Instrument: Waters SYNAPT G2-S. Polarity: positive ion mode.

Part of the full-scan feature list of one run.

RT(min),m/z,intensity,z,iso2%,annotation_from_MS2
5.42,301.0715,3.3e2,-,-,
5.42,285.8805,2.8e2,-,-,
5.42,230.8880,2.7e2,-,-,
5.50,755.1137,3.7e3,-,-,
5.50,755.3638,3.6e3,2,-,
5.50,309.9359,1.3e3,-,-,
5.50,209.9439,4.8e2,-,-,
5.50,237.9323,2.7e2,-,-,
5.55,218.9276,2.5e3,-,-,
5.55,130.9665,2.3e3,-,-,
5.55,194.1172,1.0e3,-,-,
5.55,251.9021,5.4e2,-,-,
5.55,114.9651,4.8e2,-,-,
5.55,262.8569,4.5e2,-,-,
5.55,185.9276,3.7e2,-,-,
5.55,292.8559,2.9e2,-,-,
5.55,273.8892,2.8e2,-,-,
5.55,179.9887,2.6e2,-,-,
5.63,782.2830,9.1e2,-,-,
5.63,138.9905,6.4e2,-,-,
5.63,124.0867,3.2e2,-,-,
5.63,185.8860,2.9e2,-,-,
5.63,140.9959,2.8e2,-,-,
5.69,196.9118,7.8e2,-,-,
5.69,270.9067,6.4e2,-,-,
5.69,101.9398,5.3e2,-,-,
5.75,648.1680,2.4e3,-,-,
5.75,647.9977,1.6e3,3,-,
5.75,647.8385,1.2e3,-,-,
5.75,777.8009,9.3e2,-,-,
5.75,266.9149,4.7e2,-,-,
5.75,219.9302,4.6e2,-,-,
5.75,658.8272,4.1e2,-,-,
5.83,715.2004,5.2e3,3,-,
5.83,720.3575,1.3e3,-,-,
5.83,714.7076,1.2e3,-,-,
5.83,179.9173,7.5e2,-,-,
5.83,157.0835,5.3e2,-,-,
5.88,715.3655,3.7e3,-,-,
5.88,631.2995,5.0e2,-,-,
5.96,715.1927,4.7e3,3,-,
5.96,750.3750,1.9e3,-,-,
5.96,117.9596,9.1e2,-,-,
5.96,458.8980,5.2e2,-,-,
6.10,748.3725,6.6e3,-,-,
6.16,808.8534,2.9e3,-,-,
6.22,849.8254,1.4e4,-,-,
6.22,848.4196,1.4e4,1,-,
6.22,848.5593,1.4e4,-,-,
6.22,847.5973,1.3e4,-,-,
6.22,848.3685,1.2e4,1,-,
6.22,849.7788,1.2e4,-,-,
6.22,847.8251,1.2e4,-,-,
6.22,848.4631,1.1e4,2,-,
6.22,810.9639,9.9e3,-,-,
6.22,810.8382,9.6e3,-,-,
6.22,847.7837,9.2e3,1,-,
6.22,848.2366,9.1e3,2,-,
6.22,810.7502,8.8e3,-,-,
6.22,848.1420,7.5e3,2,-,
6.22,846.9649,7.4e3,-,-,
6.22,849.5093,7.1e3,-,-,
6.22,846.0531,7.1e3,-,-,
6.22,814.3115,7.0e3,-,-,
6.22,846.7396,6.7e3,-,-,
6.22,814.4920,6.6e3,-,-,
6.22,849.0516,6.5e3,2,-,
6.22,846.5921,6.5e3,-,-,
6.22,849.0881,6.1e3,-,-,
6.22,812.8341,5.3e3,-,-,
6.22,847.3247,5.2e3,-,-,
6.22,813.0036,5.1e3,-,-,
6.22,845.9662,4.7e3,-,-,
6.22,848.1884,4.5e3,-,-,
6.22,849.2777,4.2e3,-,-,
6.22,812.5675,4.2e3,-,-,
6.22,779.6762,3.7e3,-,-,
6.22,814.3957,3.6e3,-,-,
6.22,813.9654,3.6e3,-,-,
6.22,746.1657,3.4e3,-,-,
6.22,811.9814,3.3e3,-,-,
6.22,810.7819,3.1e3,-,-,
6.22,845.4845,2.0e3,3,-,
6.22,813.3051,2.0e3,-,-,
6.22,824.4190,1.9e3,-,-,
6.30,849.3347,4.5e3,-,-,
6.30,849.1100,4.2e3,-,-,
6.30,821.4100,3.7e3,-,-,
6.30,814.5786,3.4e3,-,-,
6.30,810.5885,3.2e3,-,-,
6.30,782.2748,2.1e3,-,-,
6.30,841.8288,1.7e3,-,-,
6.30,821.9668,1.5e3,-,-,
6.36,824.2945,2.1e3,-,-,
6.45,838.8457,2.0e3,-,-,
6.45,834.6548,1.2e3,-,-,
6.51,849.2116,1.2e3,-,-,
6.65,847.9590,2.4e3,-,-,
6.65,823.7427,1.7e3,-,-,
6.65,832.9784,1.1e3,-,-,
6.71,673.2260,2.0e4,-,-,C25H41N2O19+
6.71,847.8765,5.9e3,2,-,
6.71,822.9859,5.3e3,-,-,
6.71,848.0412,4.7e3,-,-,
6.71,823.1292,4.6e3,-,-,
6.71,849.5835,3.9e3,-,-,
6.71,848.0808,3.4e3,-,-,
6.71,848.7015,3.3e3,-,-,
6.71,849.7425,3.3e3,-,-,
6.71,848.1178,2.8e3,-,-,
6.71,847.2066,2.6e3,-,-,
6.71,844.7601,2.5e3,-,-,
6.71,847.8934,2.4e3,2,-,
6.71,807.5752,2.1e3,-,-,
6.71,847.8084,2.0e3,-,-,
6.71,801.4885,2.0e3,-,-,
6.71,823.5719,1.7e3,2,-,
6.71,845.6842,1.6e3,-,-,
6.71,795.5227,1.5e3,-,-,
6.79,811.5751,2.6e3,-,-,
6.79,835.3685,2.1e3,-,-,
6.79,848.4091,1.7e3,-,-,
6.79,812.9007,1.2e3,-,-,
6.85,848.8654,1.6e3,-,-,
6.85,813.6653,1.5e3,-,-,
6.93,213.1457,7.7e3,-,-,
6.93,140.0682,1.5e3,-,-,
6.93,843.5443,1.3e3,-,-,
6.99,715.0301,1.6e3,-,-,
6.99,813.2178,1.6e3,-,-,
6.99,715.1988,1.4e3,-,-,
6.99,458.8987,9.5e2,-,-,
7.07,141.9586,8.6e2,-,-,
7.07,748.5035,8.2e2,-,-,
7.13,261.1090,2.3e4,1,-,
7.13,809.2173,1.5e3,-,-,
7.13,801.3910,1.1e3,-,-,
7.13,847.9341,1.1e3,-,-,
7.13,720.3596,7.1e2,-,-,
7.19,848.0842,1.3e3,-,-,
7.19,806.5744,1.2e3,-,-,
7.33,824.1942,7.6e2,-,-,
7.41,288.2889,7.2e4,-,-,
7.41,250.1770,8.4e3,-,-,
7.41,748.3738,8.4e2,-,-,
7.47,847.4160,1.3e3,-,-,
7.55,750.5424,6.8e2,-,-,
7.61,807.5640,1.6e3,-,-,
7.61,194.1174,8.2e2,-,-,
7.61,102.9546,8.0e2,-,-,
7.61,823.7106,7.4e2,-,-,
7.61,755.8714,4.8e2,-,-,
7.75,316.3198,4.3e3,-,-,
7.75,847.8450,9.7e2,-,-,
7.81,293.1714,1.3e3,-,-,
7.81,758.5652,8.4e2,-,-,
7.81,143.9591,6.7e2,-,-,
7.89,823.0989,8.5e2,-,-,
7.89,847.7547,8.0e2,-,-,
7.89,824.0735,6.6e2,-,-,
7.95,117.9597,2.0e3,-,-,
7.95,847.8529,1.0e3,-,-,
7.95,643.2793,6.6e2,-,-,
8.03,848.7839,8.8e2,-,-,
8.03,748.6224,7.7e2,-,-,
8.09,235.1672,5.3e2,-,-,
8.14,848.1351,1.1e3,-,-,
8.14,714.8625,7.7e2,-,-,
8.22,239.1614,2.8e3,-,-,
8.28,259.1659,1.5e4,-,-,
8.28,245.1512,1.4e3,-,-,
8.28,275.1610,1.1e3,-,-,
8.28,201.0740,3.7e2,-,-,
8.36,359.2389,2.1e4,-,-,
8.36,143.9808,5.3e2,-,-,
8.42,220.1111,6.5e2,-,-,
8.50,277.1765,2.3e4,-,-,
8.56,100.9571,4.5e3,-,-,
8.56,459.2329,8.7e2,-,-,
8.62,287.1970,5.2e3,-,-,
8.62,115.9643,3.6e3,-,-,
8.62,165.9906,1.2e3,-,-,
8.70,269.2079,1.0e4,-,-,
8.70,124.9646,3.3e3,-,-,
8.70,133.0637,1.9e3,-,-,
8.70,249.1828,1.2e3,-,-,
8.70,156.0419,4.8e2,-,-,
8.76,126.9601,1.5e3,-,-,
8.76,814.6674,9.0e2,-,-,
8.76,263.1974,8.9e2,-,-,
8.84,365.1344,4.7e4,1,-,
8.84,139.9879,7.6e3,-,-,
8.84,317.2079,1.0e3,-,-,
8.84,171.0999,6.6e2,-,-,
8.90,313.2341,5.0e3,-,-,
8.90,141.9835,3.2e3,-,-,
8.90,243.8837,1.5e3,-,-,
8.90,257.1352,6.0e2,-,-,
8.98,335.1243,1.2e4,-,-,
8.98,351.0984,4.4e3,-,-,
